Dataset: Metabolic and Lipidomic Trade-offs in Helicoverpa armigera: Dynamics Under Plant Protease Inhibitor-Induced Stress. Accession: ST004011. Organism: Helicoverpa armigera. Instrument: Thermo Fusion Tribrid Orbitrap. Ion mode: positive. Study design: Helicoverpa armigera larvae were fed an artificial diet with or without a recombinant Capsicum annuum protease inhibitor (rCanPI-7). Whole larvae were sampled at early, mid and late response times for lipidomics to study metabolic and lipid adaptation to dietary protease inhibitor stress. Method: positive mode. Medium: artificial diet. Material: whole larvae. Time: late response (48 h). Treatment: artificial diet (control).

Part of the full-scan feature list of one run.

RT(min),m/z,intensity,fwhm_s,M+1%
6.11,533.436,5.7e4,26,-
6.11,270.241,5.5e4,15,-
6.11,432.385,5.3e4,13,-
6.11,512.305,5.2e4,11,-
6.11,271.225,4.2e4,21,-
6.14,730.484,2.7e5,11,53
6.14,510.388,1.9e5,15,28
6.14,735.439,1.2e5,11,50
6.14,492.341,1.1e5,15,34
6.14,496.336,6.0e4,17,-
6.14,414.301,5.9e4,17,-
6.18,538.383,2.2e5,13,32
6.18,651.416,1.6e5,32,-
6.18,652.510,1.0e5,22,-
6.18,804.547,6.1e4,22,-
6.18,645.409,6.0e4,37,-
6.18,653.433,5.5e4,32,-
6.21,386.396,1.3e5,13,-
6.21,613.440,9.6e4,30,39
6.21,615.456,9.5e4,21,43
6.21,668.505,6.5e4,32,-
6.21,576.467,5.7e4,32,-
6.21,981.641,4.3e4,36,-
6.21,670.485,4.2e4,35,-
6.24,555.305,8.0e4,11,-
6.24,640.510,7.2e4,46,41
6.24,651.490,4.6e4,37,-
6.24,494.357,4.4e4,13,-
6.27,661.461,7.3e4,32,52
6.27,645.465,6.7e4,44,47
6.27,1145.289,5.5e4,7,-
6.27,1145.623,4.3e4,9,-
6.30,398.433,9.5e5,13,27
6.30,409.412,1.4e5,18,-
6.30,656.507,5.8e4,33,-
6.30,382.329,5.6e4,9,-
6.33,372.344,1.9e5,13,28
6.33,394.326,1.6e5,13,23
6.33,411.305,9.1e4,16,22
6.33,635.483,8.6e4,19,-
6.33,836.536,6.5e4,20,51
6.33,469.469,4.7e4,19,-
6.39,439.354,7.8e5,11,32
6.39,544.432,7.6e5,13,29
6.39,546.412,1.9e5,13,39
6.39,551.367,1.9e5,11,35
6.39,517.363,1.3e5,13,34
6.39,409.343,1.2e5,11,42
6.39,339.302,9.9e4,15,-
6.39,403.333,8.8e4,11,30
6.39,357.312,8.8e4,11,-
6.39,442.422,7.6e4,30,30
6.39,483.341,6.7e4,11,49
6.39,574.442,6.3e4,9,-
6.39,387.301,6.1e4,11,-
6.39,353.281,4.7e4,9,27
6.39,412.412,4.2e4,15,-
6.43,537.331,4.8e5,13,38
6.43,543.412,3.7e5,13,39
6.43,530.417,1.0e5,13,36
6.43,310.308,8.2e4,14,-
6.43,381.312,6.6e4,11,-
6.43,352.895,4.9e4,95,-
6.43,340.391,4.5e4,18,-
6.46,431.381,2.6e5,14,25
6.46,409.289,2.3e5,14,20
6.46,430.361,2.3e5,13,24
6.46,518.311,2.1e5,14,30
6.46,424.279,2.0e5,14,-
6.46,455.331,1.7e5,11,28
6.46,266.171,1.1e5,11,-
6.46,362.300,1.1e5,13,31
6.46,954.622,4.2e4,16,50
6.46,250.176,4.1e4,11,-
6.49,453.327,8.7e4,11,-
6.49,686.459,6.0e4,9,42
6.49,395.274,5.8e4,14,-
6.49,367.279,4.9e4,11,-
6.52,430.911,1.4e5,80,-
6.52,488.869,5.6e4,88,-
6.55,532.432,1.4e5,13,-
6.55,420.882,7.2e4,146,-
6.58,553.362,3.1e5,11,32
6.58,560.464,3.1e5,11,40
6.58,559.443,2.0e5,11,41
6.58,515.406,7.7e4,11,-
6.58,634.872,5.5e4,55,-
6.61,543.379,5.3e5,14,33
6.61,328.318,3.5e5,11,23
6.61,325.308,2.2e5,16,24
6.61,413.317,2.1e5,14,24
6.61,581.335,1.7e5,13,31
6.61,334.308,1.0e5,27,-
6.61,362.924,8.7e4,77,-
6.61,498.898,8.4e4,73,-
6.61,566.885,7.5e4,66,-
6.61,350.300,6.1e4,13,-
6.61,556.526,5.2e4,42,116
6.61,637.301,5.1e4,14,-
6.61,492.881,4.9e4,49,-
6.61,624.843,4.6e4,60,-
6.61,621.432,4.6e4,22,53
6.61,654.328,4.5e4,14,35
6.61,347.289,4.3e4,16,-
6.61,702.859,4.2e4,34,-
6.64,424.894,7.3e4,53,-
6.64,226.950,7.2e4,80,-
6.67,423.464,3.2e5,14,28
6.67,351.323,2.3e5,14,22
6.67,373.305,7.3e4,13,19
6.67,980.637,5.8e4,66,-
6.76,413.386,5.8e4,25,35
6.76,715.240,5.5e4,18,-
6.76,565.289,5.3e4,18,-
6.76,429.402,5.3e4,42,-
6.76,363.371,5.3e4,29,-
6.76,571.370,4.3e4,22,35
6.79,579.266,1.2e5,24,27
6.79,647.253,1.1e5,13,31
6.79,572.391,4.7e4,23,37
6.85,642.297,8.2e4,11,42
6.85,680.505,4.3e4,29,-
6.85,381.333,4.3e4,18,-
6.85,828.557,4.2e4,11,-
6.88,415.339,6.8e5,11,23
6.88,527.333,6.1e5,35,39
6.88,456.401,5.5e5,16,31
6.88,450.376,4.9e5,13,26
6.88,284.293,4.6e5,15,20
6.88,608.484,4.1e5,33,42
6.88,523.318,3.5e5,9,24
6.88,471.305,3.0e5,13,21
6.88,814.554,2.9e5,38,56
6.88,812.538,2.8e5,36,45
6.88,631.451,2.7e5,27,50
6.88,591.458,2.7e5,20,35
6.88,626.496,2.6e5,27,41
6.88,433.349,2.4e5,11,26
6.88,440.308,2.4e5,11,23
6.88,511.279,2.3e5,22,29
6.88,836.536,1.8e5,11,34
6.88,1022.668,1.7e5,11,71
6.88,633.467,1.6e5,29,-
6.88,573.448,1.5e5,27,35
6.88,689.492,1.1e5,25,44
6.88,834.520,1.1e5,27,46
6.88,653.433,9.5e4,15,45
6.88,1044.650,8.8e4,15,60
6.88,409.328,8.6e4,11,-
6.88,542.318,8.4e4,25,-
6.88,453.292,8.2e4,11,-
6.88,609.469,8.1e4,20,40
6.88,684.537,7.7e4,15,28
6.88,628.511,7.4e4,36,-
6.88,557.453,6.7e4,18,-
6.88,589.442,6.7e4,55,30
6.88,945.480,6.5e4,38,-
6.88,537.295,6.4e4,51,-
6.88,630.454,6.3e4,11,-
6.88,635.409,6.2e4,11,-
6.88,470.381,5.6e4,13,-
6.88,508.295,5.5e4,9,-
6.88,431.310,5.5e4,11,-
6.88,354.334,5.3e4,24,-
6.88,647.445,4.9e4,27,-
6.88,480.342,4.9e4,11,-
6.88,545.338,4.8e4,13,-
6.88,643.415,4.6e4,16,44
6.88,640.474,4.2e4,15,-
6.91,613.440,4.0e5,27,43
6.91,923.499,2.7e5,35,50
6.91,396.344,2.0e5,11,24
6.91,522.352,1.6e5,51,-
6.91,635.422,1.6e5,22,38
6.91,940.525,1.2e5,36,-
6.91,607.452,1.0e5,33,54
6.91,373.230,9.5e4,13,-
6.91,523.356,9.3e4,16,-
6.91,428.382,9.0e4,60,24
6.91,635.483,8.2e4,25,-
6.91,418.326,8.0e4,13,-
6.91,549.373,7.6e4,13,-
6.91,312.324,6.9e4,18,-
6.91,637.438,6.6e4,15,35
6.91,703.521,6.4e4,15,54
6.91,544.417,5.1e4,13,-
6.91,967.462,4.2e4,33,-
6.91,725.503,4.1e4,13,-
6.94,642.490,6.1e4,35,-
6.94,339.152,5.0e4,16,-
6.94,560.427,4.6e4,13,-
6.97,500.464,3.7e5,16,31
6.97,603.347,6.8e4,15,-
6.97,671.334,4.6e4,9,-
7.00,426.464,1.5e5,16,36
7.03,654.490,3.9e5,33,41
7.03,725.518,5.5e4,9,-
7.06,485.501,6.3e5,15,29
7.06,552.399,6.3e5,15,32
7.06,384.344,5.3e5,87,23
7.06,407.364,7.6e4,20,-
7.06,530.417,7.5e4,11,-
7.06,894.567,5.4e4,13,60
7.09,379.245,4.1e4,42,-
7.12,878.572,1.2e5,11,50
7.12,544.360,9.2e4,15,34
7.12,510.352,7.9e4,18,-
7.12,306.850,5.2e4,88,-
7.12,753.507,4.7e4,25,-
7.12,906.538,4.4e4,7,-
7.12,819.579,4.3e4,18,-
7.15,838.551,8.6e5,11,48
7.15,574.380,4.4e5,15,30
7.15,310.308,4.1e5,15,21
7.15,549.315,2.7e5,13,39
7.15,332.290,2.4e5,7,-
7.15,405.331,1.8e5,9,18
7.15,962.627,1.8e5,38,54
7.15,365.339,1.8e5,13,22
7.15,804.546,1.5e5,27,56
7.15,643.450,1.4e5,24,49
7.15,365.103,1.2e5,11,-
7.15,780.548,1.2e5,53,-
7.15,659.445,1.2e5,25,31
7.15,544.334,1.1e5,11,-
7.15,434.339,1.0e5,11,-
7.15,554.510,1.0e5,13,29
7.15,422.300,7.5e4,15,-
7.15,465.367,6.6e4,11,42
7.15,578.414,6.6e4,13,-
7.15,681.491,6.2e4,9,98
7.15,703.503,6.0e4,11,54
7.15,697.532,5.5e4,20,-
7.15,984.608,5.4e4,11,-
7.15,613.403,5.4e4,7,-
7.15,883.527,5.3e4,9,-
7.15,600.396,5.1e4,9,-
7.15,487.383,4.6e4,7,-
7.15,938.723,4.4e4,47,-
7.15,328.832,4.4e4,81,-
7.18,374.339,9.0e5,15,27
7.18,629.435,4.1e5,15,42
7.18,507.302,3.9e5,9,36
7.18,461.370,3.2e5,7,30
7.18,271.240,2.9e5,15,20
7.18,299.271,2.6e5,15,23
7.18,257.224,2.3e5,13,23
7.18,855.642,1.7e5,7,-
7.18,456.417,1.3e5,9,-
7.18,651.417,1.1e5,11,49
7.18,269.224,1.0e5,15,-
7.18,779.523,9.6e4,13,48
7.18,261.219,9.0e4,16,-
7.18,329.318,8.6e4,15,-
7.18,301.250,8.6e4,15,-
7.18,259.240,7.8e4,13,-
7.18,774.523,7.0e4,36,59
7.18,289.250,6.7e4,15,-
7.18,719.514,6.3e4,7,-
7.18,634.470,6.1e4,31,-
7.18,551.403,6.1e4,9,-
7.18,255.209,5.8e4,15,-
7.18,273.219,5.6e4,16,-
7.18,229.193,5.3e4,13,-
7.18,231.209,5.0e4,13,-
7.18,425.375,5.0e4,18,-
7.18,517.469,4.6e4,27,-
7.18,818.526,4.2e4,9,-
7.21,462.391,3.4e5,16,40
7.21,283.240,2.0e5,15,-
7.21,275.235,1.5e5,15,-
7.21,617.472,1.4e5,24,53
7.21,796.544,1.1e5,24,57
7.21,971.579,8.8e4,9,60
7.21,357.326,7.9e4,11,-
7.21,659.477,6.6e4,15,86
7.21,243.209,6.5e4,15,-
7.21,327.302,4.6e4,16,-
7.21,651.490,4.5e4,11,-
7.21,637.498,4.5e4,18,-
7.21,639.453,4.1e4,16,-
7.24,525.295,2.5e5,13,30
7.24,558.433,2.2e5,13,31
7.24,966.624,1.6e5,13,47
7.24,434.378,1.5e5,15,30
7.24,456.457,1.5e5,13,-
7.24,593.282,9.0e4,11,-
7.24,582.469,7.0e4,13,-
7.24,661.269,6.3e4,13,-
7.24,745.530,5.9e4,15,-
7.27,638.495,6.0e5,45,36
7.27,577.479,1.6e5,29,35
7.27,341.309,1.4e5,15,-
7.27,456.453,1.2e5,13,-
7.27,679.522,7.2e4,16,-
7.27,441.474,7.0e4,16,-
7.27,637.464,6.6e4,13,117
7.27,297.255,6.2e4,13,-
7.27,936.708,4.9e4,51,-
7.27,357.323,4.8e4,11,-
7.27,482.381,4.7e4,9,-
7.27,511.356,4.5e4,40,-
7.30,624.479,6.0e5,25,43
7.30,560.427,2.6e5,13,36
7.30,443.265,2.0e5,15,19
7.30,723.547,1.6e5,11,47
7.30,593.474,1.5e5,36,52
7.30,565.382,1.0e5,9,-
7.30,883.601,6.9e4,7,-
7.30,774.568,6.8e4,42,-
7.30,754.542,5.7e4,20,57
7.30,936.612,5.2e4,25,-
7.30,269.209,4.6e4,262,-
7.30,552.324,4.4e4,11,-
7.30,707.553,4.2e4,20,-
7.33,359.313,5.2e5,15,24
7.33,341.302,3.8e5,16,22
7.33,397.269,2.9e5,13,23
7.33,376.339,1.0e5,13,-
7.33,801.571,9.5e4,9,59
7.33,437.338,7.4e4,13,-
7.33,579.239,6.8e4,22,-
7.33,648.385,6.6e4,13,44
7.33,794.528,6.2e4,25,45
7.33,615.953,6.1e4,13,-
7.33,876.796,5.8e4,18,47
7.33,742.632,5.5e4,15,-
7.33,559.468,5.4e4,27,-
7.33,941.528,5.2e4,24,-
7.33,652.474,5.0e4,27,-
7.33,262.886,4.8e4,25,-
7.33,533.234,4.3e4,15,-
7.36,1058.665,7.3e5,15,63
7.36,511.252,1.5e5,18,22
7.36,593.438,8.6e4,15,62
7.36,642.527,6.0e4,45,-
7.36,1053.710,4.4e4,13,62
7.39,899.499,6.6e4,22,-
7.45,790.554,1.5e5,35,51
7.45,311.183,9.6e4,60,-
7.45,571.425,8.5e4,13,63
7.45,1080.647,7.6e4,20,70
7.45,948.613,6.3e4,11,41
7.45,465.354,4.9e4,36,-
7.48,336.324,5.1e5,18,25
7.48,449.282,4.1e5,27,25
7.48,358.306,2.2e5,11,-
7.48,703.521,1.7e5,13,43
7.48,482.453,1.0e5,36,32
7.48,512.391,6.2e4,13,-
7.48,670.521,5.5e4,24,49
7.48,589.479,4.9e4,29,-
7.48,557.558,4.2e4,13,-
7.51,414.355,9.1e4,13,-
7.51,549.412,8.2e4,11,74
7.51,671.640,5.0e4,11,-
7.51,319.297,4.3e4,16,-
7.54,423.282,1.0e5,13,-
7.54,640.512,1.0e5,29,43
7.54,832.565,6.0e4,24,47
7.54,615.419,5.6e4,15,-
7.57,590.510,2.5e5,13,38
7.57,1022.670,7.4e4,20,55
7.57,527.399,6.0e4,13,59
7.57,435.345,5.7e4,16,-
7.57,1044.650,5.3e4,13,92
7.57,653.531,5.2e4,9,-
7.57,395.385,4.7e4,20,-
7.60,663.528,4.5e5,9,50
7.60,641.546,2.3e5,9,47
7.60,788.539,9.7e4,13,39
7.60,605.525,7.2e4,9,-
7.60,699.547,6.8e4,15,44
7.60,566.885,6.2e4,18,-
7.60,820.541,5.4e4,16,58
7.60,605.473,5.2e4,33,-
7.60,333.165,4.8e4,62,-
7.63,950.629,1.7e5,9,55
7.63,955.584,1.7e5,7,59
7.63,840.567,1.3e5,9,51
7.63,505.386,6.5e4,9,-
7.63,675.513,6.4e4,15,-
7.63,665.492,5.0e4,13,-
7.63,836.536,4.7e4,13,-
7.63,770.529,4.5e4,13,41
7.63,429.402,4.2e4,18,-
7.66,426.464,3.0e5,15,30
7.66,948.499,1.2e5,70,-
7.66,991.460,7.4e4,7,-
7.70,621.520,2.4e5,16,44
7.70,725.563,2.3e5,16,41
7.70,603.509,2.1e5,15,48
7.70,439.338,1.6e5,15,29
7.70,429.237,8.7e4,47,-
7.70,436.339,7.8e4,49,-
7.70,585.499,5.5e4,15,51
7.70,691.508,4.9e4,18,49
7.70,508.469,4.3e4,18,-
7.73,661.512,9.1e5,15,45
7.73,926.517,7.7e5,27,-
